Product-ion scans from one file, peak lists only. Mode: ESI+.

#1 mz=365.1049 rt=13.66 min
203.105   100
184.956   60
231.256   2
305.072   1
346.139   1
275.134   1
330.090   1
347.170   1
272.879   1

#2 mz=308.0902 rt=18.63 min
178.958   100
180.054   40
161.953   23
233.045   13
234.118   10
163.006   9
291.136   5
290.090   4
143.995   2
272.180   1
145.004   1
273.231   1
245.016   1
246.168   1

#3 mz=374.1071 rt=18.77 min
182.081   100
164.987   10
356.166   3
135.999   2
277.746   1
144.836   1
194.225   1
212.137   1
364.200   1

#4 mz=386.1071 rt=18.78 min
182.017   100
165.012   12
135.956   5
146.925   1
326.026   1
119.089   1

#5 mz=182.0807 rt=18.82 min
164.952   100
135.984   21

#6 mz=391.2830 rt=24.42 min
149.024   100
280.215   37
149.926   36
373.789   27
279.265   16
262.171   15
135.096   13
195.249   10
374.433   9
166.151   5
168.078   4
263.165   4
166.980   3

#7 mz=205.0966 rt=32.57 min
188.012   100

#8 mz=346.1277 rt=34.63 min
300.240   100
329.020   62
283.118   39
265.195   9
311.159   4
237.247   2

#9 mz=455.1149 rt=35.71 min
329.145   100
395.202   56
393.258   51
311.160   16
267.138   9
437.259   9
353.183   7
184.974   4
363.655   2
149.077   1
269.263   1

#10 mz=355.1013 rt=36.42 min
162.980   100
145.022   3
193.050   2

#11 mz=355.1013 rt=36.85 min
162.957   100
193.079   4
144.961   3

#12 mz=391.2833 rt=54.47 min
149.019   100
150.046   27
382.773   24
280.091   22
167.176   18
121.119   14
346.283   13
356.791   13
343.328   12
168.073   11
140.987   10
295.327   10
260.707   10
332.194   8
374.316   8
135.014   7
361.199   7
189.096   7
239.005   6
351.306   5
375.233   5
195.000   5

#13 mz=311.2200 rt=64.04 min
293.211   100
275.201   22
181.095   6
167.179   3
135.029   3
144.832   3
247.238   3
283.266   3
253.160   2
199.117   2
193.032   2
215.221   2
227.076   2
209.081   2
204.032   2
201.015   1
269.312   1
163.209   1
123.154   1
195.119   1
158.810   1
230.130   1

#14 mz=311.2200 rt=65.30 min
293.206   100
275.240   15
240.961   8
167.156   6
270.016   6
251.197   5
253.219   5
265.169   4
273.138   4
299.053   3
256.276   2
283.031   2
176.932   2
223.271   2
151.905   2
247.150   2
235.192   1
235.844   1
227.185   1
185.021   1
181.177   1
211.150   1

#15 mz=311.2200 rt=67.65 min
293.206   100
275.255   17
251.270   10
269.319   7
253.007   6
241.128   6
199.242   5
191.179   5
303.010   4
265.253   4
270.153   4
173.114   4
125.129   4
163.182   3
182.934   3
282.690   2
194.936   2
257.086   2
164.204   2
247.221   2
168.927   2
153.119   2

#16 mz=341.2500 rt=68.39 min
323.245   100
135.102   6
299.315   5
182.944   4
297.102   3
305.300   3
145.003   2
211.025   2
175.018   2
165.097   2
108.933   2
295.349   2
187.147   2
279.173   2
163.201   1
222.904   1
243.186   1
327.368   1
311.205   1
206.895   1
153.808   1
308.724   1

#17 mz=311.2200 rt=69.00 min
293.217   100
275.184   10
155.013   3
250.938   3
253.173   3
279.093   3
265.103   2
211.260   2
195.085   2
235.161   2
270.124   2
251.950   2
193.216   1
125.034   1
281.104   1
269.238   1
267.248   1
209.187   1
223.131   1

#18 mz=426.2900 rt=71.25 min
408.275   100
377.262   11
396.322   10
382.118   9
299.925   9
409.039   8
354.043   8
365.747   8
135.065   8
392.044   7
307.145   7
292.216   7
385.260   7
355.252   7
398.382   6
363.171   5
380.113   5
133.043   5
399.269   5
155.139   5
332.335   5
335.208   5

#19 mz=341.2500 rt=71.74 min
323.245   100
247.151   5
120.887   5
305.263   5
299.262   4
211.049   3
183.044   3
196.821   3
187.139   3
108.981   3
157.038   2
173.209   2
107.115   2
165.091   2
136.953   2
257.261   2
233.205   2
332.838   2
313.380   1
134.978   1
297.349   1
159.009   1

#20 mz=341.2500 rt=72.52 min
323.238   100
247.164   7
135.061   7
205.217   4
109.084   4
277.326   3
173.217   3
211.133   3
175.097   3
169.180   3
311.269   3
299.840   2
305.225   2
143.052   2
309.118   2
255.313   2
271.284   2
160.938   2
241.242   2
278.247   2
136.902   2
214.150   2

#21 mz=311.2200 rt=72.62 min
293.205   100
275.252   9
302.176   6
206.984   3
123.045   3
253.197   2
143.151   2
239.087   2
227.264   2
265.238   2
164.926   2
255.160   2
155.072   2
199.027   2
197.140   2
139.067   2
190.964   1
269.085   1
166.946   1
135.043   1
171.171   1
246.986   1

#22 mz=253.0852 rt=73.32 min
151.034   100
238.166   10
128.985   10
225.150   9
151.963   9
197.115   5
235.143   3
239.226   3
185.158   3
179.157   2
169.023   2
109.111   2
178.136   2
102.911   2
172.169   2
183.206   1
181.921   1
180.013   1
251.132   1

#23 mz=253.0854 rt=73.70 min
151.051   100
253.082   94
238.143   25
197.174   13
225.255   9
129.087   7
167.190   5
135.083   5
181.978   3
175.134   3
165.035   3
106.986   3
171.169   3
160.997   2
251.281   2
209.150   2
169.004   2
195.001   2
151.987   2
137.099   2
176.973   2
239.111   2

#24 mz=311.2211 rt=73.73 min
293.206   100
253.018   9
275.333   8
283.283   7
239.111   6
251.215   5
209.169   4
241.280   3
257.180   3
213.107   2
301.717   2
149.030   2
211.037   2
168.938   2
134.874   2
218.116   2
195.127   2
289.783   1
116.918   1
157.122   1
163.120   1
155.068   1

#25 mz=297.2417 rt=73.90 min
279.240   100
261.180   7
288.104   4
251.124   4
153.020   3
197.079   3
243.271   3
233.280   3
255.116   3
139.049   3
269.199   3
109.089   2
265.330   2
223.136   2
213.171   2
253.134   2
193.190   2
219.198   1
280.085   1
135.167   1
155.066   1
123.067   1

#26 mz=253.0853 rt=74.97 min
236.171   100
151.101   87
206.121   54
218.053   48
151.932   41
176.030   29
210.203   18
123.064   16
239.194   16
129.891   15
199.996   12
208.217   10
168.166   10
245.225   9
188.229   7
235.223   7
124.006   6
162.025   5
94.082   5
164.203   5
141.011   5
153.149   5

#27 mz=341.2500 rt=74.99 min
323.246   100
134.979   7
161.091   5
283.191   5
173.057   4
247.312   4
124.986   3
256.266   3
299.690   3
156.848   2
267.308   2
323.863   2
305.280   2
216.975   2
197.211   2
158.987   2
215.156   2
209.096   1
168.938   1
299.079   1
167.193   1
227.139   1

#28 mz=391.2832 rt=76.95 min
149.022   100
166.982   39
343.110   21
375.121   21
279.086   18
150.027   17
351.043   14
374.148   11
356.780   9
290.303   9
121.043   9
334.080   8
215.205   8
259.800   7
258.921   7
213.205   5

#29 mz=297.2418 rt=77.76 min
279.240   100
239.200   9
123.101   7
197.091   6
165.159   5
198.946   4
237.296   4
183.074   3
261.127   3
259.317   3
171.136   3
180.985   2
266.318   2
142.961   2
233.004   2
278.157   2
207.114   2
154.826   1
127.071   1
269.278   1
225.203   1
151.114   1

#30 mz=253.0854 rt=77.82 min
150.976   100
235.176   62
217.098   26
238.152   17
225.180   14
207.164   10
193.022   9
171.197   9
179.168   8
129.172   8
197.231   7
189.209   6
80.900   5
239.071   5
244.062   5
166.994   4
152.959   4
161.088   4
211.044   3
102.979   3
144.937   3
134.937   3

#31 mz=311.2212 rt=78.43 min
293.205   100
275.187   11
253.141   9
239.300   6
227.193   5
250.980   4
241.092   4
265.286   4
177.030   3
135.059   3
124.863   3
179.084   3
197.039   2
255.091   2
193.126   2
171.097   2
252.209   2
223.132   1
110.935   1
279.210   1
165.201   1
296.188   1

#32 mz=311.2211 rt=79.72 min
293.204   100
275.151   24
253.180   6
169.188   3
197.050   3
251.233   3
177.104   3
155.020   2
163.166   2
173.053   2
301.677   2
94.899   2
294.155   2
237.260   2
215.068   2
181.137   2
225.117   2
195.007   2
239.173   2
270.311   2
171.105   1
235.060   1

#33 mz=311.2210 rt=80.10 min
293.213   100
275.212   17
253.168   8
283.151   5
227.260   3
265.285   3
207.208   3
197.090   2
255.165   2
225.031   2
155.081   2
251.230   2
193.204   2
123.016   2
267.117   2
163.086   2
211.132   1
270.254   1
237.084   1
181.142   1
247.244   1

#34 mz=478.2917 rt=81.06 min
460.334   100
337.323   62
417.085   4
245.268   1

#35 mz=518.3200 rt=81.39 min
500.501   100
183.991   18
324.248   3
291.164   2
431.806   1
292.259   1
347.734   1

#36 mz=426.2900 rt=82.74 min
408.278   100
366.229   20
353.243   16
395.431   10
296.167   9
326.240   9
409.122   9
411.316   9
381.785   8
385.203   8
273.201   8
359.868   8
354.081   6
342.908   6
221.190   6
363.185   6
396.125   5
292.358   5
184.980   5
260.224   5
257.266   5
379.988   5

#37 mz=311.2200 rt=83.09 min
293.205   100
275.327   14
253.165   5
283.242   4
257.110   3
168.970   3
139.130   3
294.227   3
301.899   2
95.098   2
181.154   2
219.057   2
227.259   2
128.917   2
251.307   2
125.026   2
270.049   2
235.211   2
225.176   1
162.978   1
142.937   1
267.247   1

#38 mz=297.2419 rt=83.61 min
279.229   100
239.203   11
237.203   4
183.202   4
197.073   4
261.175   3
211.146   3
251.247   2
123.097   2
203.235   2
199.142   2
221.225   2
254.996   2
139.016   2
233.102   2
169.043   2
135.032   2
141.078   2
108.940   2
256.831   2
153.111   1
171.052   1

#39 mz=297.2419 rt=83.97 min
279.225   100
239.264   13
251.212   8
197.090   7
221.242   6
243.255   4
237.247   4
203.158   3
288.292   3
153.075   3
211.207   3
233.279   3
269.037   3
95.038   2
165.105   2
225.176   2
146.985   2
182.948   2
109.120   2
128.988   2
255.318   2
97.045   1

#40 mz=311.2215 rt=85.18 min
293.208   100
275.306   12
253.215   7
251.213   4
227.245   4
283.242   3
183.059   2
195.086   2
111.013   2
134.935   2
125.078   2
213.167   2
139.114   2
196.943   2
229.097   2
143.008   2
130.941   2
152.872   2
232.992   2
237.037   1
211.144   1
233.874   1

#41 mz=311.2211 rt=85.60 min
293.207   100
275.331   22
253.246   9
210.978   5
183.210   5
180.919   4
239.233   3
176.978   3
197.072   3
283.340   3
229.162   3
132.991   3
225.219   3
213.136   2
154.940   2
237.171   2
262.881   2
267.227   2
143.171   1
251.266   1
294.101   1
269.330   1

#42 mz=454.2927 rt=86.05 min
436.306   100
313.314   48
393.211   5
355.392   3
440.339   3
397.448   3
422.299   2
412.188   2
425.388   2
438.391   1
418.136   1
311.136   1
424.762   1
421.359   1
371.191   1
398.465   1

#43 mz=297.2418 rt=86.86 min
279.237   100
239.132   12
261.282   6
237.184   6
197.125   5
211.172   3
225.207   3
152.994   3
182.987   3
251.098   3
221.151   2
138.966   2
257.031   2
223.079   2
123.119   2
233.254   2
243.186   2
203.149   2
175.136   1
167.064   1
209.179   1
253.244   1

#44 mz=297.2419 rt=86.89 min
279.235   100
239.226   15
197.091   5
237.185   4
221.176   4
251.267   4
261.247   3
233.254   3
225.150   3
153.087   3
179.167   2
243.190   2
138.962   2
211.154   2
223.167   2
199.209   2
185.104   2
169.095   2
147.082   1
135.146   1
171.127   1
183.041   1

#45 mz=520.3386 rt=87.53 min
184.028   100
502.550   83

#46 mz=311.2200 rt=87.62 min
293.209   100
275.243   23
253.068   6
209.005   6
241.265   4
182.974   4
152.993   3
143.163   3
171.107   2
198.228   2
95.087   2
149.170   2
302.239   2
173.001   2
129.025   2
212.200   2
197.178   2
211.076   2
280.343   2
283.280   1
195.092   1
179.123   1

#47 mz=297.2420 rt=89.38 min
279.236   100
239.168   26
221.020   9
196.985   6
123.008   4
109.150   3
237.289   3
253.128   3
135.138   3
161.076   2
171.080   2
183.184   2
193.151   2
167.169   2
208.911   2
233.188   2
169.111   1
137.114   1
218.944   1
185.089   1
165.134   1
223.082   1

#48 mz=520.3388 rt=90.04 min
502.562   100
184.006   21

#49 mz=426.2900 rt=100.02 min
408.266   100
253.239   30
410.082   26
379.421   16
377.404   16
168.911   15
181.199   14
339.711   14
398.062   14
167.175   14
390.832   13
313.107   13
336.029   13
409.277   12
188.215   10
138.888   10
367.719   9
359.197   8
407.243   6
143.100   6
385.315   6

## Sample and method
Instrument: LTQ-FT
